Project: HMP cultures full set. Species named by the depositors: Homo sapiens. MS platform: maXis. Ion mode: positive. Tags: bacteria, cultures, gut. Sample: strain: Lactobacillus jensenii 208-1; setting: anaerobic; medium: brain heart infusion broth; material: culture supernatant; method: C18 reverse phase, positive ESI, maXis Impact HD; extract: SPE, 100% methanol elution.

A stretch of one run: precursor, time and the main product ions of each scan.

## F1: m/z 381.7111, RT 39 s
84.042 [895]  84.082 [421]  91.053 [1411]
110.070 [753]  119.049 [648]  128.078 [732]
129.103 [2686]  136.074 [10000]  137.078 [532]
147.043 [463]  181.098 [1085]  197.109 [474]
215.140 [2559]  239.151 [832]  240.130 [1053]
292.131 [1042]  342.191 [516]  343.238 [727]
364.684 [880]  367.206 [432]  373.191 [437]
380.208 [495]

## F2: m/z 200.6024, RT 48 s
91.050 [479]  93.043 [354]  103.057 [593]
104.063 [1155]  110.070 [6533]  114.065 [489]
117.061 [447]  118.063 [1259]  120.049 [427]
120.080 [10000]  121.084 [1780]  132.101 [354]
143.071 [707]  144.082 [1197]  146.060 [3225]
159.092 [489]  162.100 [947]  166.064 [1488]
170.062 [437]  172.101 [479]  178.112 [406]
188.068 [864]

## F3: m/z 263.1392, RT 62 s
86.095 [2771]  91.053 [2710]  104.051 [519]
106.053 [608]  115.087 [582]  120.082 [1379]
121.083 [532]  129.098 [519]  130.064 [2507]
130.103 [620]  147.090 [1721]  156.077 [734]
157.134 [684]  158.058 [937]  166.089 [734]
171.069 [709]  175.085 [3557]  203.077 [2632]
244.164 [836]  245.092 [10000]  251.150 [532]
263.140 [7871]

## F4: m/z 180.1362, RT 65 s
84.079 [10000]  97.081 [1368]  98.977 [2783]
101.110 [1321]  114.036 [660]  120.078 [1038]
128.927 [1179]  129.103 [3350]  134.028 [1273]
135.098 [1038]  136.055 [1321]  139.086 [2688]
139.966 [1132]  141.952 [1273]  145.044 [1510]
147.110 [1132]  153.121 [896]  156.049 [1368]
157.977 [1226]  163.083 [2170]  176.007 [1556]
180.140 [707]

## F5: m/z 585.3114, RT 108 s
84.080 [540]  86.095 [1427]  199.146 [686]
227.142 [3569]  239.108 [595]  264.123 [1208]
265.085 [1757]  273.128 [1061]  283.096 [1208]
285.059 [512]  301.107 [631]  319.118 [1107]
359.176 [659]  359.677 [613]  360.158 [1445]
360.661 [659]  362.191 [540]  368.183 [10000]
368.685 [4355]  369.172 [1473]  472.244 [1528]
472.747 [768]

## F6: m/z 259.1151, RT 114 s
84.077 [779]  85.063 [810]  86.097 [685]
107.049 [592]  120.081 [1028]  130.085 [810]
143.117 [592]  147.112 [748]  167.091 [685]
174.973 [685]  178.135 [592]  180.077 [623]
181.132 [592]  185.103 [841]  186.122 [623]
187.122 [623]  199.061 [748]  211.117 [654]
235.119 [1090]  241.807 [1028]  257.122 [561]
259.114 [10000]

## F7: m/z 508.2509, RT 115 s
83.061 [236]  84.081 [187]  86.096 [749]
93.043 [158]  110.072 [4365]  129.095 [148]
138.065 [184]  166.060 [145]  171.078 [245]
227.114 [1707]  228.111 [197]  244.132 [158]
261.130 [148]  343.210 [155]  391.207 [1152]
392.209 [274]  408.260 [223]  419.204 [1329]
437.216 [284]  490.256 [226]  491.244 [155]
508.253 [10000]

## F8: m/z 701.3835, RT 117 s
181.134 [112]  227.140 [317]  228.138 [101]
249.122 [10000]  250.126 [1333]  251.123 [108]
267.137 [121]  290.147 [126]  333.136 [121]
359.175 [108]  475.254 [1429]  476.260 [267]

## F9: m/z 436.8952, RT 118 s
86.058 [5576]  86.096 [8442]  113.072 [3315]
120.081 [4021]  127.084 [3918]  155.080 [2864]
173.092 [8042]  188.106 [2211]  205.099 [2362]
211.146 [7837]  226.115 [2512]  227.140 [5728]
230.116 [7036]  231.113 [4021]  276.158 [3367]
323.658 [2462]  342.704 [2664]  362.679 [3015]
390.686 [5278]  391.179 [2815]  416.226 [10000]
434.224 [2815]

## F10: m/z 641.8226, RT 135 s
110.070 [1462]  148.087 [545]  155.091 [750]
166.061 [1156]  207.124 [748]  217.118 [3887]
235.120 [1366]  241.111 [667]  252.081 [704]
266.125 [1157]  269.108 [3652]  314.172 [10000]
315.174 [1844]  363.178 [898]  380.170 [858]
397.165 [2124]  471.243 [598]  485.240 [2023]
485.740 [1208]  533.767 [1368]  534.269 [829]
641.822 [6011]

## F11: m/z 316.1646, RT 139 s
86.095 [849]  104.052 [1851]  112.086 [1763]
120.081 [388]  129.101 [453]  136.074 [298]
140.081 [337]  141.100 [584]  153.065 [295]
157.107 [417]  183.123 [1385]  188.093 [1973]
195.075 [548]  200.150 [1899]  202.090 [370]
213.086 [1266]  227.113 [651]  229.153 [3081]
230.158 [341]  255.108 [871]  272.135 [10000]
273.138 [886]

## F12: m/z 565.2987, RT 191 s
86.095 [914]  118.084 [587]  133.061 [1037]
171.148 [1131]  193.096 [5400]  199.108 [587]
213.082 [1001]  221.090 [1827]  222.096 [638]
226.119 [2190]  229.152 [1211]  230.114 [10000]
231.118 [1320]  245.127 [587]  318.145 [878]
339.202 [950]  342.177 [551]  344.180 [1595]
446.212 [878]  468.243 [1030]  469.242 [820]
559.290 [1153]

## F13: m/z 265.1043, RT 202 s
79.054 [1603]  111.056 [558]  113.984 [836]
120.077 [1185]  131.084 [767]  131.992 [801]
148.958 [627]  155.004 [767]  158.066 [1324]
179.067 [1115]  193.084 [941]  194.984 [1185]
201.998 [662]  223.135 [906]  224.120 [767]
226.117 [488]  238.155 [662]  243.125 [1255]
248.207 [1324]  253.124 [1464]  265.104 [10000]

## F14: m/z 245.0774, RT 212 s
85.098 [719]  98.057 [1969]  121.001 [969]
121.086 [938]  129.102 [719]  138.026 [812]
154.071 [625]  156.078 [719]  170.101 [625]
180.084 [656]  193.116 [656]  197.127 [1438]
204.046 [812]  208.165 [906]  217.130 [844]
218.129 [781]  219.124 [719]  225.025 [781]
228.113 [1156]  232.102 [969]  243.137 [844]
245.077 [10000]

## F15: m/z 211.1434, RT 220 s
86.095 [1936]  87.099 [587]  98.062 [1642]
109.100 [792]  114.095 [1995]  123.120 [997]
139.077 [880]  139.129 [410]  149.126 [880]
154.073 [440]  155.155 [792]  164.895 [381]
165.051 [616]  165.116 [880]  182.994 [499]
195.081 [968]  195.135 [1378]  211.140 [10000]

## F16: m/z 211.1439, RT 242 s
86.097 [421]  114.091 [703]  153.068 [534]
154.071 [562]  155.155 [562]  166.123 [618]
171.173 [562]  179.016 [646]  183.148 [787]
184.155 [618]  185.169 [562]  186.983 [562]
211.142 [10000]

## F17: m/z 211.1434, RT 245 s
86.097 [1361]  98.042 [667]  114.090 [944]
116.966 [639]  125.069 [1055]  127.081 [722]
135.965 [639]  137.879 [389]  138.125 [528]
141.003 [583]  147.092 [695]  154.089 [917]
161.016 [639]  166.100 [583]  181.136 [611]
182.115 [611]  183.148 [472]  185.045 [555]
185.163 [667]  193.199 [583]  194.119 [444]
211.145 [10000]

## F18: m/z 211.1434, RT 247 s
84.961 [493]  86.094 [1038]  95.084 [442]
98.065 [493]  138.124 [646]  140.052 [408]
155.080 [374]  155.142 [357]  157.010 [374]
165.038 [323]  166.947 [544]  183.148 [646]
185.165 [1140]  189.128 [544]  211.145 [10000]

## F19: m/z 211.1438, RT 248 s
86.095 [1519]  105.031 [506]  127.087 [601]
142.999 [633]  156.154 [949]  167.158 [1076]
183.026 [1044]  183.155 [759]  185.163 [696]
189.997 [728]  194.010 [1044]  211.145 [10000]

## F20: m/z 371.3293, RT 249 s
83.089 [861]  95.086 [609]  98.978 [756]
101.009 [630]  139.093 [672]  177.044 [714]
230.096 [441]  240.114 [504]  242.964 [609]
248.107 [714]  259.118 [588]  264.015 [756]
268.266 [10000]  269.261 [1932]  280.268 [483]
303.123 [378]  323.077 [420]  325.078 [693]
329.136 [567]  352.284 [483]  369.263 [504]
371.333 [1113]

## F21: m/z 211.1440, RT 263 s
86.052 [447]  86.094 [1957]  86.954 [308]
98.057 [277]  111.054 [231]  114.087 [786]
127.082 [200]  138.127 [1110]  142.019 [370]
149.060 [493]  151.039 [293]  160.005 [354]
177.164 [478]  178.115 [339]  183.150 [401]
184.147 [385]  185.155 [447]  197.056 [323]
211.145 [10000]

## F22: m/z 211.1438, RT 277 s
86.095 [1677]  98.060 [1527]  114.088 [1807]
128.984 [538]  138.128 [430]  152.061 [366]
153.068 [366]  155.075 [430]  161.071 [710]
167.061 [409]  183.146 [516]  184.154 [710]
193.121 [366]  194.110 [602]  211.145 [10000]

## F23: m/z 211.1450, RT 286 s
86.082 [637]  97.984 [539]  98.059 [956]
113.033 [637]  114.090 [1005]  138.129 [760]
150.992 [417]  151.048 [686]  153.086 [564]
169.069 [613]  170.010 [294]  183.150 [686]
189.088 [564]  211.145 [10000]

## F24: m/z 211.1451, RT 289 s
84.959 [285]  86.097 [1729]  98.057 [606]
121.102 [356]  125.984 [464]  127.089 [356]
154.071 [428]  168.139 [321]  177.099 [428]
183.156 [1069]  185.167 [374]  194.121 [321]
196.061 [499]  199.055 [535]  204.963 [321]
211.144 [10000]

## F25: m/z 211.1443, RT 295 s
86.097 [1765]  90.906 [641]  98.060 [535]
108.033 [615]  115.001 [508]  138.124 [615]
154.069 [508]  167.141 [749]  183.154 [508]
189.008 [722]  193.126 [481]  211.145 [10000]

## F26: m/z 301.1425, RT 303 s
81.071 [1212]  82.952 [707]  111.115 [1212]
114.945 [1010]  115.956 [1414]  124.123 [1566]
130.064 [1161]  133.099 [1313]  153.046 [959]
182.998 [808]  185.131 [757]  232.062 [1566]
242.169 [808]  244.050 [1161]  245.081 [1111]
261.115 [555]  274.071 [1414]  277.017 [1061]
279.058 [1161]  290.122 [2020]  290.174 [1212]
301.142 [10000]

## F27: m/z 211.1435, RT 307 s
86.095 [2754]  98.062 [1247]  108.060 [494]
114.095 [635]  138.119 [776]  140.144 [941]
166.128 [612]  171.051 [541]  172.947 [565]
183.130 [424]  185.165 [706]  194.105 [518]
198.021 [447]  211.145 [10000]

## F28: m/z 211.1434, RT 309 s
84.958 [750]  86.092 [457]  98.061 [329]
98.978 [384]  116.003 [421]  121.032 [603]
138.128 [1243]  151.120 [329]  154.074 [1261]
194.906 [256]  205.036 [347]  211.145 [10000]

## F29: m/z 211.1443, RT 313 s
81.065 [757]  84.075 [460]  86.095 [3298]
98.060 [486]  114.092 [514]  124.077 [594]
125.986 [568]  135.115 [622]  138.128 [1487]
154.075 [540]  155.075 [514]  155.150 [703]
156.147 [649]  168.134 [568]  169.072 [432]
183.149 [676]  187.045 [622]  193.163 [622]
211.145 [10000]

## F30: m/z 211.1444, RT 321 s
98.056 [583]  125.986 [432]  138.126 [886]
140.142 [562]  154.071 [562]  155.153 [540]
158.904 [929]  165.134 [453]  168.141 [367]
169.203 [583]  170.953 [929]  183.150 [842]
184.054 [475]  185.179 [734]  186.993 [389]
211.146 [10000]

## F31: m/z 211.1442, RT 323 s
86.093 [779]  98.061 [2255]  98.990 [1311]
114.095 [1968]  137.090 [1025]  146.049 [1066]
154.048 [942]  154.077 [1434]  155.081 [779]
156.058 [1107]  158.024 [451]  165.141 [861]
166.119 [901]  183.145 [861]  185.161 [984]
191.953 [1188]  203.064 [738]  211.141 [10000]

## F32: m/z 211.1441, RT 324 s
86.096 [1254]  113.035 [540]  113.072 [516]
114.088 [1007]  130.934 [516]  138.129 [663]
153.075 [491]  154.072 [369]  170.073 [614]
180.077 [712]  183.148 [934]  184.155 [614]
211.146 [10000]

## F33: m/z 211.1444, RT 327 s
84.961 [642]  86.096 [1097]  88.960 [414]
98.058 [704]  114.090 [952]  138.140 [476]
139.129 [497]  140.142 [891]  151.952 [621]
154.071 [807]  166.121 [497]  178.983 [600]
183.145 [414]  185.156 [538]  186.937 [352]
211.145 [10000]

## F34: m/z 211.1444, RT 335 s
86.094 [1731]  87.099 [327]  98.062 [538]
99.088 [385]  114.089 [1230]  120.977 [538]
143.996 [385]  146.997 [423]  150.109 [538]
155.155 [423]  170.915 [327]  183.149 [673]
185.165 [731]  192.016 [346]  211.145 [10000]

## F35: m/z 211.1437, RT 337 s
86.095 [2394]  95.082 [356]  114.046 [474]
114.086 [900]  127.095 [782]  130.994 [356]
152.950 [284]  154.132 [521]  165.107 [569]
211.145 [10000]

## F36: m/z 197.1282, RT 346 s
94.900 [1064]  98.974 [821]  155.123 [577]
165.987 [1064]  169.133 [1246]  178.120 [1003]
181.055 [425]  197.132 [10000]

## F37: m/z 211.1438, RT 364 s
97.062 [612]  97.099 [525]  98.044 [904]
98.059 [1399]  108.055 [933]  130.931 [583]
138.127 [437]  139.123 [554]  144.995 [467]
147.949 [816]  152.097 [612]  155.152 [758]
177.155 [612]  183.151 [496]  211.147 [10000]

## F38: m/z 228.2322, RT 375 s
83.084 [541]  86.098 [604]  97.103 [302]
110.972 [138]  113.094 [314]  116.950 [214]
125.067 [289]  150.088 [164]  153.959 [289]
154.156 [453]  155.165 [214]  163.966 [591]
169.060 [264]  181.098 [1107]  199.186 [302]
200.030 [490]  213.181 [239]  226.161 [378]
228.233 [10000]

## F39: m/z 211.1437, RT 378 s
80.946 [649]  86.096 [992]  98.060 [1680]
138.112 [649]  153.070 [1375]  154.074 [649]
155.155 [1260]  171.956 [534]  208.939 [916]
211.142 [10000]

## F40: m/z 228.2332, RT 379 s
95.080 [892]  115.027 [540]  116.950 [540]
126.129 [986]  140.117 [657]  146.084 [446]
153.106 [681]  163.967 [399]  175.907 [704]
181.105 [540]  181.951 [446]  182.098 [516]
183.154 [751]  184.852 [329]  189.111 [469]
199.179 [469]  210.226 [423]  228.230 [10000]

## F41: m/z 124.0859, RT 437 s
83.057 [478]  84.044 [441]  96.082 [460]
106.071 [478]  107.075 [386]  124.085 [10000]

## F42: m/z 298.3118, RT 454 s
115.962 [240]  126.965 [330]  158.098 [450]
164.002 [360]  202.872 [270]  211.010 [240]
217.885 [525]  231.086 [315]  233.903 [1454]
255.951 [165]  256.915 [285]  259.039 [315]
261.139 [240]  296.182 [225]  296.293 [195]
298.311 [10000]

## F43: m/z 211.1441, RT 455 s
110.913 [660]  114.089 [868]  123.077 [660]
129.989 [695]  138.124 [1111]  156.012 [3159]
165.157 [486]  211.145 [10000]

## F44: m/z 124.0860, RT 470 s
81.073 [798]  84.047 [609]  96.073 [840]
97.077 [1030]  124.086 [10000]

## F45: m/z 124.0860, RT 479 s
123.092 [1064]  124.086 [10000]

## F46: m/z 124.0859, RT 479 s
83.059 [1074]  106.070 [496]  115.971 [446]
116.968 [347]  124.086 [10000]

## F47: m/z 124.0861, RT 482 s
84.044 [269]  108.065 [456]  115.962 [175]
124.086 [10000]

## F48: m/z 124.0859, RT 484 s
83.059 [385]  107.061 [265]  124.086 [10000]

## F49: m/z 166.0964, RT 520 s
83.059 [3293]  107.058 [3293]  120.070 [3780]
124.080 [5607]  124.147 [1950]  125.083 [10000]
166.095 [4877]

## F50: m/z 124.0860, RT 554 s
83.056 [144]  97.077 [70]  106.051 [74]
107.065 [112]  115.965 [84]  124.086 [10000]

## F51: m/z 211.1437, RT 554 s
83.081 [409]  86.094 [1030]  138.122 [444]
147.116 [302]  150.100 [284]  152.040 [355]
152.086 [338]  152.113 [355]  154.072 [497]
168.068 [409]  170.061 [444]  170.196 [231]
177.088 [497]  183.151 [977]  197.109 [302]
211.147 [10000]

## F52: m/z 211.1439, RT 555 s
84.046 [937]  86.095 [1733]  94.067 [586]
96.087 [703]  98.059 [820]  100.046 [398]
115.040 [492]  115.097 [421]  128.082 [773]
138.129 [632]  151.074 [421]  154.081 [468]
155.156 [515]  157.076 [258]  165.056 [586]
167.088 [773]  183.147 [703]  198.088 [492]
211.146 [10000]

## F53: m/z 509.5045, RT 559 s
111.112 [351]  176.109 [327]  190.901 [351]
226.215 [503]  243.231 [351]  253.264 [2444]
254.250 [8574]  255.254 [1006]  256.257 [433]
271.273 [4958]  272.274 [1006]  281.294 [2362]
282.280 [10000]  283.281 [3042]  299.305 [4666]
300.311 [655]  310.310 [1381]  327.337 [865]
366.126 [409]  491.487 [374]  507.324 [374]
509.508 [6372]

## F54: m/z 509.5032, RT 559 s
225.233 [503]  226.218 [1696]  243.245 [1035]
251.163 [417]  253.264 [2256]  254.248 [10000]
254.320 [431]  255.249 [991]  263.162 [445]
271.276 [5171]  272.284 [1035]  281.291 [1940]
282.281 [9438]  283.282 [2615]  299.307 [6392]
300.312 [1479]  301.808 [417]  310.311 [1451]
312.332 [445]  327.335 [1107]  400.188 [460]
509.506 [5288]

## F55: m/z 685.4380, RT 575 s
123.037 [57]  181.043 [71]  190.904 [203]
255.112 [63]  282.279 [69]  287.108 [86]
314.851 [60]  314.968 [60]  384.153 [57]
385.188 [92]  439.197 [80]  440.205 [57]
495.293 [71]  496.250 [57]  553.360 [60]
565.583 [60]  627.500 [60]  665.451 [113]
682.423 [63]  683.351 [98]  683.577 [63]
685.437 [10000]

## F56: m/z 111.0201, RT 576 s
78.999 [3799]  79.997 [3301]  83.059 [2900]
88.002 [9800]  96.039 [4199]  97.011 [8198]
97.057 [1400]  98.006 [10000]

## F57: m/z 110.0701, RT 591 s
78.997 [1177]  83.061 [865]  86.015 [969]
88.005 [692]  88.998 [1003]  93.044 [519]
97.010 [1072]  98.007 [1142]  106.014 [900]
110.072 [10000]

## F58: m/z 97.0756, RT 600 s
97.074 [10000]
